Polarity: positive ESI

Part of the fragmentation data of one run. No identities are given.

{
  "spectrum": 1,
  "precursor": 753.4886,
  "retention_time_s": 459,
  "msms": [[89.062, 35], [95.087, 33], [99.083, 34], [133.087, 63], [173.126, 34], [177.121, 32], [199.132, 55], [239.165, 43], [277.218, 72], [307.261, 42], [309.280, 282], [310.311, 42], [311.293, 152], [312.300, 38], [321.239, 55], [674.957, 33], [725.007, 31], [732.487, 33], [749.474, 66], [749.529, 106], [749.995, 50], [750.480, 118], [750.536, 121], [750.972, 109], [751.462, 178], [751.519, 196], [751.961, 71], [753.485, 999]]
}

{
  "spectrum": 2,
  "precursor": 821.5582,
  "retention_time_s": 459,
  "msms": [[133.086, 22], [177.113, 14], [184.075, 12], [199.134, 28], [215.128, 20], [307.259, 29], [309.280, 110], [310.283, 29], [311.294, 22], [312.296, 16], [321.237, 16], [817.522, 37], [817.544, 48], [818.008, 33], [818.520, 68], [819.012, 44], [819.524, 384], [820.026, 284], [821.559, 999]]
}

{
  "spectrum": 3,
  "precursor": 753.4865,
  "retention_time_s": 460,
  "msms": [[109.102, 35], [133.085, 37], [149.131, 23], [199.133, 126], [215.134, 22], [223.134, 23], [239.174, 26], [259.201, 28], [283.260, 33], [309.278, 370], [310.285, 43], [311.291, 132], [312.293, 36], [321.241, 44], [339.270, 27], [441.318, 30], [724.994, 23], [742.483, 40], [749.460, 26], [749.545, 71], [749.964, 78], [750.482, 71], [750.544, 73], [750.608, 25], [750.970, 87], [751.478, 160], [751.965, 108], [753.487, 999]]
}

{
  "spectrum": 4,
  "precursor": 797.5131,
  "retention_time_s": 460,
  "msms": [[81.072, 36], [89.060, 83], [133.085, 76], [199.132, 112], [215.128, 58], [239.163, 71], [269.139, 32], [277.210, 40], [283.265, 43], [307.263, 46], [309.281, 296], [310.281, 64], [311.296, 180], [312.299, 56], [321.240, 71], [429.252, 34], [746.982, 40], [767.506, 36], [793.505, 130], [793.554, 121], [793.988, 105], [794.510, 93], [794.560, 120], [795.040, 70], [795.503, 178], [795.619, 34], [795.997, 149], [797.513, 999]]
}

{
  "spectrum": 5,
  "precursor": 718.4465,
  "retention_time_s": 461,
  "msms": [[89.060, 119], [119.086, 44], [133.085, 126], [137.097, 35], [151.074, 39], [184.071, 82], [199.134, 348], [200.137, 53], [215.128, 55], [240.162, 41], [265.257, 60], [277.219, 55], [283.263, 60], [284.272, 36], [309.278, 470], [310.282, 84], [311.297, 78], [321.248, 54], [339.248, 40], [352.204, 38], [567.846, 36], [707.969, 44], [714.931, 61], [715.460, 159], [715.503, 217], [715.961, 164], [716.482, 202], [718.447, 999]]
}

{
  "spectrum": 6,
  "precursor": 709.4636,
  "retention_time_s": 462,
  "msms": [[89.060, 75], [101.059, 63], [133.084, 137], [177.118, 52], [184.075, 63], [199.132, 353], [215.131, 68], [221.138, 67], [239.163, 91], [277.216, 74], [283.258, 77], [307.258, 49], [309.278, 763], [310.283, 117], [311.294, 159], [312.301, 78], [321.245, 67], [323.256, 47], [671.453, 45], [705.528, 91], [705.946, 136], [706.453, 196], [706.514, 146], [706.941, 91], [707.448, 156], [707.491, 186], [707.946, 74], [709.458, 999]]
}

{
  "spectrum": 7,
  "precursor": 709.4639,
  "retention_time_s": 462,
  "msms": [[89.061, 148], [125.098, 71], [133.066, 41], [133.085, 56], [177.109, 68], [183.139, 39], [189.111, 40], [199.134, 234], [215.123, 46], [239.166, 80], [283.265, 86], [307.267, 41], [309.278, 380], [310.282, 111], [311.296, 90], [312.297, 62], [321.239, 69], [339.255, 95], [427.267, 53], [705.447, 40], [705.511, 54], [705.940, 90], [706.450, 231], [706.508, 123], [707.437, 166], [707.497, 165], [707.930, 82], [709.460, 999]]
}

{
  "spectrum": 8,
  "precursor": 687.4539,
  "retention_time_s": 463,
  "msms": [[89.047, 50], [89.063, 79], [133.087, 120], [177.110, 35], [189.108, 36], [199.132, 352], [209.156, 37], [227.126, 61], [237.145, 40], [278.221, 40], [283.258, 68], [307.259, 35], [309.279, 999], [310.284, 184], [311.298, 149], [321.239, 63], [640.430, 35], [680.477, 40], [680.969, 50], [683.934, 62], [684.429, 132], [684.927, 116], [685.095, 37], [685.429, 247], [685.486, 172], [685.760, 45], [685.928, 243], [687.448, 682]]
}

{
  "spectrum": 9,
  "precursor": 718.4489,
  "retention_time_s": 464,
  "msms": [[89.061, 45], [133.086, 103], [137.094, 52], [184.074, 58], [199.134, 162], [200.136, 34], [215.131, 46], [225.145, 49], [277.216, 42], [283.264, 132], [309.278, 417], [310.278, 44], [311.297, 81], [321.242, 72], [343.212, 54], [479.726, 34], [562.779, 32], [673.416, 51], [698.900, 32], [714.484, 52], [714.966, 49], [715.450, 107], [715.499, 329], [715.953, 90], [716.467, 251], [718.448, 999]]
}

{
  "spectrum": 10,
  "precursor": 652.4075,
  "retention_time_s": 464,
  "msms": [[109.103, 44], [152.101, 36], [155.107, 46], [173.110, 39], [183.140, 38], [199.133, 302], [239.165, 49], [239.186, 32], [243.164, 55], [265.252, 36], [283.266, 91], [301.142, 32], [309.279, 457], [310.281, 71], [311.291, 97], [319.221, 34], [339.253, 44], [353.316, 34], [370.775, 36], [483.371, 45], [503.275, 43], [613.422, 48], [649.452, 108], [649.937, 54], [650.401, 79], [650.901, 62], [652.413, 999]]
}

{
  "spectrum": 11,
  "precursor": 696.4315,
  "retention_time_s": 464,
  "msms": [[89.060, 31], [95.086, 50], [109.099, 34], [125.094, 29], [133.083, 85], [189.181, 32], [199.132, 148], [215.129, 34], [227.128, 31], [239.160, 39], [255.158, 34], [265.254, 40], [266.257, 32], [283.258, 46], [307.269, 38], [309.277, 346], [309.327, 47], [310.283, 60], [311.293, 30], [321.235, 42], [575.355, 36], [631.280, 30], [685.435, 44], [693.462, 70], [693.955, 136], [694.462, 177], [694.931, 121], [696.435, 999]]
}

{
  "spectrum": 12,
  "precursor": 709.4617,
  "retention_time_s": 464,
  "msms": [[83.082, 54], [99.085, 52], [109.102, 78], [133.084, 95], [177.110, 76], [199.135, 213], [213.150, 63], [215.130, 58], [307.261, 80], [309.280, 708], [310.283, 169], [311.298, 141], [323.254, 59], [379.286, 55], [483.375, 61], [680.950, 59], [698.472, 55], [701.473, 65], [702.478, 59], [705.440, 167], [705.936, 121], [706.466, 164], [706.941, 94], [706.989, 88], [707.447, 340], [707.480, 287], [707.946, 190], [709.460, 999]]
}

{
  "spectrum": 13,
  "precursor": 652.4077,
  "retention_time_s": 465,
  "msms": [[89.060, 30], [93.071, 49], [134.089, 34], [155.110, 42], [157.102, 34], [186.134, 30], [189.164, 35], [199.134, 133], [200.138, 60], [215.125, 31], [243.157, 32], [265.249, 57], [277.195, 35], [283.263, 87], [309.277, 323], [310.283, 116], [311.287, 51], [324.309, 41], [370.753, 38], [625.329, 34], [633.404, 31], [648.900, 47], [649.429, 116], [649.516, 46], [649.925, 42], [649.964, 47], [650.432, 88], [652.411, 999]]
}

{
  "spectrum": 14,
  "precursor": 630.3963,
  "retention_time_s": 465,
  "msms": [[93.070, 68], [109.104, 88], [117.091, 63], [173.113, 68], [185.115, 65], [199.134, 200], [200.135, 71], [215.135, 53], [215.181, 51], [229.164, 58], [283.274, 61], [307.269, 75], [309.281, 424], [310.278, 56], [311.312, 74], [339.271, 53], [439.363, 64], [440.369, 60], [552.296, 53], [621.409, 77], [626.902, 61], [627.442, 570], [627.865, 64], [627.897, 56], [627.935, 100], [628.412, 231], [628.458, 111], [630.395, 999]]
}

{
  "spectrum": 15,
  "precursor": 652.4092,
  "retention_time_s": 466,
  "msms": [[89.061, 42], [133.085, 41], [137.096, 22], [170.076, 21], [173.127, 24], [177.113, 93], [195.138, 20], [199.131, 115], [225.111, 20], [239.167, 40], [251.215, 21], [277.248, 19], [279.230, 21], [283.260, 36], [307.260, 23], [309.279, 184], [310.282, 49], [311.297, 47], [312.304, 26], [379.246, 27], [483.367, 28], [506.306, 19], [566.362, 19], [649.416, 92], [649.925, 109], [650.395, 44], [650.433, 77], [652.407, 999]]
}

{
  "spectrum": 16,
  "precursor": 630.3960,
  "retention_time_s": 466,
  "msms": [[123.116, 34], [143.090, 39], [147.114, 39], [155.101, 40], [177.112, 52], [189.109, 34], [199.133, 221], [222.237, 34], [237.158, 35], [239.153, 47], [265.249, 43], [277.165, 35], [283.260, 47], [309.279, 218], [310.283, 77], [311.293, 98], [391.197, 34], [421.335, 34], [423.357, 39], [424.398, 39], [439.310, 39], [439.360, 54], [618.379, 35], [627.391, 67], [627.448, 314], [627.928, 66], [628.434, 187], [630.395, 999]]
}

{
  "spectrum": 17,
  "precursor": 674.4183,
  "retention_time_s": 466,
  "msms": [[109.103, 32], [133.085, 74], [173.124, 30], [199.131, 94], [207.030, 31], [215.126, 42], [224.112, 26], [237.153, 31], [239.166, 42], [243.131, 34], [265.254, 26], [267.157, 37], [271.155, 34], [283.261, 65], [309.275, 224], [310.282, 78], [311.295, 110], [389.182, 27], [530.311, 37], [582.316, 31], [643.428, 29], [663.424, 29], [671.395, 29], [671.471, 150], [671.926, 133], [672.430, 123], [672.466, 110], [674.423, 999]]
}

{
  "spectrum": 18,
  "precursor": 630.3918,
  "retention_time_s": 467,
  "msms": [[89.061, 21], [133.085, 55], [165.162, 36], [177.112, 25], [183.139, 22], [187.093, 22], [199.132, 137], [203.178, 30], [287.198, 31], [297.184, 30], [309.277, 155], [310.256, 20], [310.285, 64], [311.298, 34], [422.348, 20], [423.347, 24], [430.342, 21], [457.352, 20], [467.260, 23], [604.351, 25], [613.432, 20], [614.440, 20], [627.076, 30], [627.411, 91], [627.447, 164], [628.408, 81], [628.443, 77], [630.393, 999]]
}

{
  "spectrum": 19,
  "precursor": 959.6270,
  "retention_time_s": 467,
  "msms": [[133.089, 11], [189.043, 9], [197.121, 11], [199.131, 17], [215.128, 19], [217.129, 9], [218.150, 12], [275.198, 9], [287.151, 10], [309.281, 27], [310.274, 19], [311.293, 45], [321.248, 10], [353.228, 9], [367.225, 11], [677.373, 13], [787.963, 9], [894.553, 9], [906.599, 10], [955.589, 25], [955.647, 22], [956.636, 48], [956.694, 18], [957.116, 18], [957.600, 63], [957.699, 23], [958.116, 22], [959.627, 999]]
}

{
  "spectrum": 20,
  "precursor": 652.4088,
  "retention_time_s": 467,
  "msms": [[89.058, 37], [97.102, 69], [109.085, 37], [133.084, 75], [143.108, 39], [155.108, 47], [184.071, 47], [199.129, 119], [251.138, 31], [283.267, 107], [309.281, 181], [310.282, 102], [311.297, 73], [312.304, 43], [349.191, 36], [355.243, 34], [372.145, 32], [481.267, 32], [483.370, 37], [538.356, 34], [610.368, 31], [641.389, 31], [646.926, 36], [649.411, 61], [649.910, 47], [650.417, 119], [650.898, 35], [652.406, 999]]
}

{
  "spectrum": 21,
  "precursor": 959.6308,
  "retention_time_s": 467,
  "msms": [[160.122, 7], [177.111, 8], [191.106, 7], [215.125, 11], [216.126, 13], [283.192, 7], [307.249, 6], [309.277, 80], [310.282, 11], [311.295, 25], [312.294, 10], [367.212, 6], [404.219, 6], [415.230, 7], [449.297, 6], [684.934, 6], [771.523, 9], [901.645, 10], [902.648, 6], [923.591, 8], [955.577, 13], [955.670, 43], [956.098, 17], [956.587, 12], [957.091, 9], [957.602, 25], [958.106, 14], [959.628, 999]]
}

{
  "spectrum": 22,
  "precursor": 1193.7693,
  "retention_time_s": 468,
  "msms": [[89.058, 14], [133.082, 7], [177.112, 7], [183.139, 6], [199.132, 39], [200.137, 7], [211.142, 6], [215.128, 12], [216.131, 6], [221.140, 8], [239.163, 15], [253.145, 8], [259.131, 6], [309.277, 70], [310.283, 24], [311.291, 17], [312.296, 7], [325.270, 6], [331.208, 6], [335.297, 10], [839.032, 7], [1036.566, 6], [1189.778, 30], [1190.732, 16], [1190.775, 23], [1190.863, 11], [1191.774, 38], [1193.774, 999]]
}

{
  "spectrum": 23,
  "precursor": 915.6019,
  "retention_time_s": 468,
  "msms": [[83.085, 9], [133.085, 17], [177.116, 10], [185.138, 11], [215.125, 18], [283.257, 9], [307.263, 16], [309.280, 62], [310.281, 15], [311.290, 61], [323.257, 14], [325.277, 10], [353.303, 9], [445.370, 10], [904.577, 9], [911.137, 8], [911.571, 13], [911.653, 13], [911.681, 20], [912.078, 10], [912.550, 27], [912.601, 29], [912.669, 11], [913.051, 9], [913.559, 39], [913.651, 13], [914.069, 16], [915.602, 999]]
}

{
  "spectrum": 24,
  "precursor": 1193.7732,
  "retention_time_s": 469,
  "msms": [[127.081, 7], [199.132, 24], [209.147, 6], [215.123, 21], [216.123, 8], [283.262, 7], [303.199, 7], [305.229, 6], [307.266, 6], [309.276, 48], [310.278, 19], [311.291, 31], [323.252, 6], [358.219, 5], [431.236, 5], [797.022, 6], [911.509, 10], [911.554, 11], [1021.663, 6], [1073.707, 6], [1154.788, 8], [1189.700, 7], [1189.804, 23], [1190.695, 6], [1190.762, 13], [1190.812, 22], [1191.745, 49], [1193.773, 999]]
}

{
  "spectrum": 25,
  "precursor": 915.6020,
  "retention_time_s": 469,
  "msms": [[139.115, 8], [149.137, 7], [153.124, 7], [184.073, 9], [184.158, 9], [195.135, 8], [199.134, 31], [215.129, 13], [261.220, 8], [295.225, 9], [302.219, 10], [309.281, 48], [310.282, 21], [311.292, 59], [312.297, 11], [337.237, 10], [633.343, 11], [911.554, 8], [911.607, 17], [911.656, 16], [912.570, 14], [912.658, 14], [913.055, 15], [913.527, 9], [913.590, 36], [913.653, 17], [914.065, 16], [915.602, 999]]
}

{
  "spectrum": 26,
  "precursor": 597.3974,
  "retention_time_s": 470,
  "msms": [[87.043, 13], [89.060, 13], [101.059, 14], [107.087, 19], [150.104, 17], [159.127, 15], [177.112, 25], [179.173, 16], [199.133, 43], [203.176, 14], [219.212, 15], [295.184, 17], [309.280, 87], [310.276, 15], [311.260, 17], [311.296, 31], [340.270, 14], [347.209, 14], [407.276, 14], [422.360, 15], [437.347, 14], [442.240, 14], [527.378, 17], [594.364, 19], [595.380, 49], [595.421, 43], [595.872, 23], [597.397, 999]]
}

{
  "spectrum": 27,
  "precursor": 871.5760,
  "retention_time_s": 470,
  "msms": [[89.059, 12], [133.084, 12], [201.115, 11], [215.129, 43], [227.128, 13], [277.216, 13], [283.263, 20], [295.223, 12], [307.261, 33], [309.279, 90], [310.281, 26], [311.295, 79], [321.243, 22], [445.372, 13], [589.327, 28], [859.022, 15], [867.624, 40], [868.036, 22], [868.532, 32], [868.582, 19], [868.618, 27], [869.036, 21], [869.103, 13], [869.221, 14], [869.562, 71], [869.634, 30], [870.063, 36], [871.576, 999]]
}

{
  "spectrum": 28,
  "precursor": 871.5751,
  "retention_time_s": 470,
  "msms": [[133.083, 11], [135.085, 9], [177.107, 8], [199.133, 12], [215.130, 9], [216.128, 14], [262.253, 16], [283.262, 13], [307.263, 17], [309.278, 39], [310.282, 19], [311.294, 61], [312.295, 11], [321.237, 11], [323.265, 13], [442.385, 10], [683.460, 10], [813.580, 9], [857.612, 9], [867.602, 20], [868.018, 16], [868.572, 23], [868.990, 9], [869.043, 11], [869.555, 59], [869.611, 14], [870.040, 29], [871.574, 999]]
}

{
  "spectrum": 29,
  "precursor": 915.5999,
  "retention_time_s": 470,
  "msms": [[89.060, 14], [133.085, 15], [167.109, 13], [177.113, 18], [199.116, 15], [215.129, 48], [221.131, 13], [236.118, 15], [259.168, 17], [307.270, 33], [309.280, 92], [310.280, 36], [311.296, 76], [325.274, 13], [441.373, 22], [445.376, 14], [633.340, 17], [859.570, 19], [911.559, 44], [911.655, 23], [912.054, 18], [912.564, 45], [912.646, 24], [912.743, 16], [913.069, 23], [913.584, 55], [914.072, 33], [915.602, 999]]
}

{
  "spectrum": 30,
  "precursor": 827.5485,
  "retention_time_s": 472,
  "msms": [[89.059, 10], [117.090, 14], [133.085, 17], [199.145, 12], [215.127, 19], [259.157, 13], [307.262, 23], [309.280, 67], [310.287, 39], [311.294, 67], [312.297, 12], [321.240, 11], [383.203, 12], [639.444, 13], [718.941, 11], [816.532, 13], [823.470, 10], [823.524, 15], [823.598, 15], [824.017, 15], [824.499, 24], [824.598, 22], [825.011, 15], [825.439, 10], [825.514, 78], [825.584, 41], [826.012, 35], [827.549, 999]]
}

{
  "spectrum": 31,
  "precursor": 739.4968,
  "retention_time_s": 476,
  "msms": [[89.060, 63], [107.088, 22], [125.095, 21], [133.088, 27], [199.129, 34], [215.124, 61], [267.273, 23], [307.270, 27], [309.280, 168], [310.291, 24], [311.295, 205], [312.291, 59], [321.236, 47], [324.273, 26], [543.499, 20], [560.498, 31], [623.401, 26], [722.564, 37], [723.566, 24], [723.987, 24], [735.477, 35], [735.952, 33], [736.442, 39], [736.484, 30], [736.935, 24], [737.467, 138], [737.957, 43], [739.497, 999]]
}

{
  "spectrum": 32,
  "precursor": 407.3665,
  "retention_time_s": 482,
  "msms": [[95.086, 119], [109.101, 168], [123.119, 62], [133.102, 104], [145.107, 82], [147.117, 124], [149.126, 99], [151.151, 67], [159.118, 99], [161.124, 69], [168.087, 67], [173.134, 67], [175.140, 64], [177.160, 148], [201.162, 99], [205.173, 67], [207.140, 74], [213.163, 67], [217.178, 64], [232.210, 64], [242.193, 96], [255.206, 116], [259.242, 92], [285.258, 79], [337.290, 69], [391.380, 82], [405.268, 69], [407.370, 999]]
}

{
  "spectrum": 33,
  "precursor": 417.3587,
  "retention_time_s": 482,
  "msms": [[109.100, 41], [133.096, 36], [135.114, 36], [159.118, 42], [163.139, 31], [187.115, 38], [189.100, 32], [191.174, 32], [199.149, 32], [201.129, 32], [202.130, 31], [209.213, 39], [211.115, 42], [247.165, 31], [257.203, 32], [268.262, 31], [309.260, 42], [310.998, 31], [311.294, 999], [312.299, 123], [313.307, 115], [321.210, 31], [351.140, 31], [353.284, 38], [415.230, 38], [415.288, 36], [415.372, 108]]
}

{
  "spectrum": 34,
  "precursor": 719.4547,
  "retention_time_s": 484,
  "msms": [[144.073, 45], [171.100, 48], [177.121, 47], [189.106, 62], [199.138, 59], [223.132, 52], [307.266, 60], [309.278, 222], [310.284, 129], [311.295, 242], [313.205, 45], [319.221, 46], [323.264, 100], [325.271, 60], [449.240, 73], [687.422, 54], [715.434, 54], [715.941, 107], [716.136, 49], [716.445, 174], [716.487, 110], [716.544, 69], [716.960, 235], [717.110, 53], [717.459, 283], [717.515, 159], [717.929, 65], [719.461, 999]]
}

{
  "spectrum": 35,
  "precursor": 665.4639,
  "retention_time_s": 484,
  "msms": [[89.058, 60], [139.118, 54], [175.146, 92], [184.071, 74], [189.112, 72], [199.133, 193], [239.163, 67], [243.115, 59], [283.261, 131], [291.198, 98], [292.198, 56], [293.207, 98], [293.249, 54], [307.266, 100], [309.278, 206], [311.296, 214], [313.220, 83], [327.204, 64], [337.306, 134], [409.223, 95], [573.358, 90], [621.442, 70], [647.462, 82], [662.430, 319], [662.919, 74], [663.458, 541], [663.926, 137], [665.460, 999]]
}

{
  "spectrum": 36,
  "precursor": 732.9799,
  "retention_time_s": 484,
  "msms": [[89.061, 154], [113.061, 118], [133.086, 115], [135.084, 118], [177.113, 161], [189.163, 106], [199.139, 185], [211.132, 103], [244.184, 122], [265.250, 122], [283.261, 137], [284.268, 115], [303.145, 139], [309.279, 831], [310.277, 226], [311.297, 516], [312.297, 180], [321.241, 127], [323.252, 125], [570.500, 120], [729.451, 567], [729.508, 461], [729.960, 375], [730.461, 574], [730.552, 110], [730.966, 685], [731.467, 689], [732.989, 999]]
}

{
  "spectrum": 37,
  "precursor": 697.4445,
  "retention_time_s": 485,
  "msms": [[133.086, 143], [155.109, 44], [177.112, 71], [193.134, 44], [199.134, 102], [225.112, 48], [227.135, 45], [273.274, 43], [307.217, 43], [309.278, 211], [310.282, 76], [311.297, 147], [321.243, 59], [323.740, 49], [325.322, 44], [365.292, 50], [397.223, 48], [411.267, 49], [415.230, 69], [546.410, 44], [679.469, 72], [693.456, 44], [693.923, 57], [694.434, 230], [694.953, 102], [695.465, 403], [695.570, 51], [697.445, 999]]
}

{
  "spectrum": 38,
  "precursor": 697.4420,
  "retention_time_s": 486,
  "msms": [[89.062, 103], [125.099, 60], [133.084, 189], [177.110, 51], [198.152, 71], [199.136, 70], [213.114, 72], [225.156, 52], [261.218, 51], [280.239, 52], [307.267, 71], [309.282, 189], [311.292, 180], [313.281, 50], [323.256, 51], [377.269, 55], [441.261, 52], [453.320, 54], [679.475, 97], [686.456, 58], [693.402, 51], [693.930, 105], [693.967, 87], [694.440, 223], [694.962, 202], [695.459, 342], [695.938, 107], [697.439, 999]]
}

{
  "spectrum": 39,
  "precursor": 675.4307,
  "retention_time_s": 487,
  "msms": [[89.072, 56], [105.072, 62], [144.999, 51], [173.122, 73], [181.129, 46], [213.169, 54], [239.135, 50], [283.262, 87], [289.255, 54], [309.277, 202], [310.278, 116], [311.292, 191], [407.357, 68], [419.299, 45], [422.229, 46], [423.279, 43], [439.338, 47], [454.270, 56], [533.379, 45], [543.382, 45], [625.373, 47], [671.482, 54], [671.922, 78], [672.424, 147], [672.945, 106], [673.434, 249], [673.926, 47], [675.428, 999]]
}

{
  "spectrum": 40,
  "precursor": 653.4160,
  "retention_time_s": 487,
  "msms": [[109.105, 50], [115.070, 45], [155.108, 66], [170.125, 71], [177.087, 47], [177.118, 53], [199.131, 238], [200.135, 52], [239.170, 52], [245.138, 52], [275.198, 56], [283.255, 95], [287.145, 52], [289.033, 46], [309.273, 101], [311.295, 197], [312.298, 102], [323.090, 92], [483.364, 69], [505.350, 45], [579.311, 62], [649.922, 150], [650.422, 144], [650.489, 45], [650.901, 117], [650.940, 95], [651.433, 248], [653.416, 999]]
}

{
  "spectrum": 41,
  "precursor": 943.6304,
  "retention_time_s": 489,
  "msms": [[81.069, 33], [95.088, 29], [151.109, 21], [184.054, 24], [197.114, 27], [199.131, 46], [215.127, 26], [283.264, 26], [305.156, 22], [309.284, 87], [310.285, 51], [311.293, 89], [312.291, 30], [321.246, 43], [327.201, 21], [339.207, 24], [415.358, 24], [522.326, 21], [939.552, 46], [939.644, 101], [940.094, 54], [940.598, 105], [940.666, 73], [941.095, 57], [941.580, 107], [941.645, 186], [942.122, 46], [943.630, 999]]
}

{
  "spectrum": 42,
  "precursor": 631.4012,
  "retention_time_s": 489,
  "msms": [[133.085, 105], [135.113, 99], [151.114, 64], [157.122, 89], [171.058, 67], [185.081, 81], [199.142, 113], [207.138, 62], [213.161, 81], [243.154, 89], [281.155, 66], [299.149, 77], [309.280, 151], [310.284, 93], [313.236, 60], [344.279, 70], [372.101, 73], [440.368, 62], [441.364, 87], [449.243, 70], [562.310, 60], [628.412, 125], [628.470, 58], [628.913, 103], [629.420, 348], [629.450, 395], [629.892, 155], [631.403, 999]]
}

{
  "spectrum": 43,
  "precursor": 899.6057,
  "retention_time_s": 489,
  "msms": [[81.067, 24], [163.116, 22], [177.108, 43], [199.134, 42], [215.129, 48], [283.265, 34], [309.280, 104], [310.285, 23], [311.294, 41], [312.299, 35], [323.253, 21], [381.661, 21], [440.341, 21], [727.491, 27], [785.536, 21], [812.527, 21], [815.020, 21], [878.570, 31], [895.554, 38], [895.620, 52], [896.080, 89], [896.567, 157], [897.061, 94], [897.179, 22], [897.501, 25], [897.578, 211], [898.076, 66], [899.607, 999]]
}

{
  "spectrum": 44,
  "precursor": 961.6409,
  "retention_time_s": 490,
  "msms": [[109.103, 53], [133.087, 65], [199.134, 94], [203.110, 38], [215.128, 103], [259.154, 37], [273.195, 38], [309.280, 140], [311.210, 39], [312.303, 40], [321.242, 37], [553.399, 36], [847.557, 40], [876.561, 41], [957.617, 154], [957.664, 229], [957.727, 51], [958.096, 92], [958.568, 77], [958.629, 92], [958.681, 109], [959.104, 104], [959.560, 133], [959.607, 116], [959.676, 137], [959.933, 44], [960.105, 76], [961.643, 999]]
}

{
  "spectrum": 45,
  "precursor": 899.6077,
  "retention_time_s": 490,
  "msms": [[101.061, 23], [119.087, 21], [133.089, 24], [199.126, 25], [215.124, 53], [309.278, 156], [310.286, 42], [311.291, 65], [372.242, 24], [473.312, 29], [643.404, 40], [728.503, 26], [731.424, 22], [757.421, 21], [812.028, 29], [827.504, 27], [835.048, 30], [895.562, 95], [895.622, 67], [895.661, 85], [896.078, 74], [896.576, 181], [896.909, 31], [897.076, 87], [897.577, 108], [897.622, 139], [898.073, 110], [899.607, 999]]
}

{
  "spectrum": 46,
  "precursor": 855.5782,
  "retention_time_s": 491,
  "msms": [[85.109, 16], [89.060, 45], [133.087, 25], [137.099, 24], [199.131, 27], [213.070, 18], [215.130, 19], [217.098, 19], [283.263, 34], [309.281, 98], [310.281, 31], [311.295, 25], [325.266, 19], [333.098, 16], [800.503, 30], [826.019, 20], [831.061, 22], [843.564, 18], [851.016, 19], [851.543, 75], [851.604, 56], [851.861, 26], [852.036, 72], [852.537, 163], [853.040, 103], [853.556, 148], [854.039, 84], [855.578, 999]]
}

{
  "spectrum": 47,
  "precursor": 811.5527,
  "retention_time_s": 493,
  "msms": [[133.086, 32], [177.111, 25], [213.149, 22], [228.153, 17], [239.155, 27], [277.216, 19], [283.263, 19], [307.259, 34], [309.280, 152], [310.285, 71], [311.295, 53], [312.294, 34], [321.239, 29], [323.261, 30], [474.317, 19], [555.347, 21], [726.952, 17], [807.514, 51], [807.597, 29], [808.031, 74], [808.510, 144], [808.599, 29], [809.017, 127], [809.320, 20], [809.523, 210], [809.572, 188], [810.009, 114], [811.546, 999]]
}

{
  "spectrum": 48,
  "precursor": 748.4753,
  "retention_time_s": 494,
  "msms": [[89.063, 55], [133.089, 49], [145.086, 37], [155.104, 43], [171.137, 155], [177.114, 62], [199.132, 140], [239.163, 62], [243.155, 40], [283.255, 63], [305.244, 55], [307.254, 100], [309.277, 662], [310.277, 58], [311.299, 90], [312.305, 37], [479.337, 45], [654.489, 45], [661.448, 51], [702.386, 39], [744.481, 281], [744.562, 88], [744.982, 645], [745.265, 39], [745.486, 905], [745.990, 695], [746.488, 589], [748.478, 999]]
}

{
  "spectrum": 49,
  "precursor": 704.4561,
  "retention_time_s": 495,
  "msms": [[133.087, 121], [153.129, 38], [157.121, 57], [159.118, 41], [171.138, 241], [172.142, 59], [175.130, 42], [177.111, 41], [199.135, 57], [283.263, 47], [284.264, 35], [307.263, 62], [309.281, 309], [310.280, 69], [323.257, 47], [403.239, 41], [495.241, 42], [688.437, 35], [700.469, 93], [700.955, 335], [701.464, 690], [701.567, 52], [701.959, 387], [702.455, 283], [702.945, 139], [704.451, 999]]
}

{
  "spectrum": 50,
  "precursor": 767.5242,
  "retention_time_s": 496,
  "msms": [[95.087, 24], [135.118, 25], [171.138, 39], [199.096, 26], [199.134, 54], [215.131, 60], [233.174, 24], [283.257, 41], [303.181, 23], [305.253, 22], [307.258, 37], [309.277, 120], [310.292, 35], [311.294, 68], [312.297, 36], [321.239, 60], [322.241, 25], [337.242, 22], [339.257, 34], [755.498, 21], [763.494, 45], [763.951, 28], [764.003, 33], [764.487, 112], [764.988, 94], [765.550, 375], [765.994, 128], [767.529, 999]]
}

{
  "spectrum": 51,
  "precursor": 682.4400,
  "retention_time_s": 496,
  "msms": [[121.103, 50], [133.087, 64], [137.131, 45], [145.087, 46], [171.138, 136], [177.111, 40], [199.134, 43], [283.258, 129], [309.279, 437], [310.281, 58], [311.294, 62], [312.296, 49], [313.287, 45], [385.374, 58], [398.245, 42], [423.357, 51], [522.359, 41], [671.531, 42], [671.934, 40], [678.950, 163], [679.364, 40], [679.449, 356], [679.522, 62], [679.938, 149], [680.297, 47], [680.435, 211], [680.485, 96], [682.435, 999]]
}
